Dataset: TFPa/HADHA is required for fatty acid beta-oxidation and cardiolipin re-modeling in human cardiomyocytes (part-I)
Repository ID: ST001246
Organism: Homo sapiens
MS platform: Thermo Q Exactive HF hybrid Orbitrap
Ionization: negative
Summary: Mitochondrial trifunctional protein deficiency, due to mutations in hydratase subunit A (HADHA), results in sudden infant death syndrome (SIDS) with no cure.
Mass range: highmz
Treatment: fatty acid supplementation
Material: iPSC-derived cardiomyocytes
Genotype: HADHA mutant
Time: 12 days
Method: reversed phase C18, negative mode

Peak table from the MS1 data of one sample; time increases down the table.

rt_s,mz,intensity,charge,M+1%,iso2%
291,1543.1532,6.0e4,-,-,-
291,1566.1186,4.7e4,2,167,-
291,1622.3396,4.1e4,1,109,-
291,1552.6279,3.3e4,2,178,-
291,1624.3954,3.2e4,-,-,-
291,1578.1124,2.7e4,1,129,-
291,1554.6214,2.5e4,-,-,-
291,1479.9797,2.4e4,-,-,-
292,1567.6172,4.6e4,1,40,-
292,1994.9062,4.2e4,2,221,-
292,1945.3912,1.7e5,-,-,-
292,1919.8902,7.3e4,-,-,-
293,1946.3964,1.7e5,-,-,-
293,1545.0842,1.3e5,-,-,-
293,1920.8895,9.4e4,-,-,-
293,1920.3847,8.6e4,-,-,-
293,1678.1250,7.5e4,1,96,96
293,1592.0898,6.2e4,-,-,-
293,1526.1171,5.5e4,1,55,-
293,1531.0786,4.0e4,-,-,-
293,1604.1167,3.8e4,-,-,-
293,1906.8834,3.8e4,2,147,-
293,1730.1519,3.4e4,1,92,50
293,1628.0917,3.4e4,1,92,-
293,1511.1042,2.7e4,1,101,-
293,1604.6259,2.5e4,-,-,-
293,1420.0544,2.2e4,-,-,-
293,1256.7714,2.1e4,-,-,-
293,1538.1282,1.1e5,1,90,-
293,1490.1259,6.2e4,1,87,21
293,1494.0717,5.9e4,-,-,-
293,1448.0724,4.1e4,-,-,-
293,1488.0942,4.1e4,1,82,-
293,1653.1180,3.8e4,-,-,-
293,1209.7840,3.3e4,1,95,34
293,1588.1233,2.5e4,-,-,-
293,1542.0669,2.1e4,-,-,-
293,1703.1300,3.8e4,-,-,-
294,1996.9135,1.0e5,1,62,12
294,1997.4176,7.7e4,1,47,-
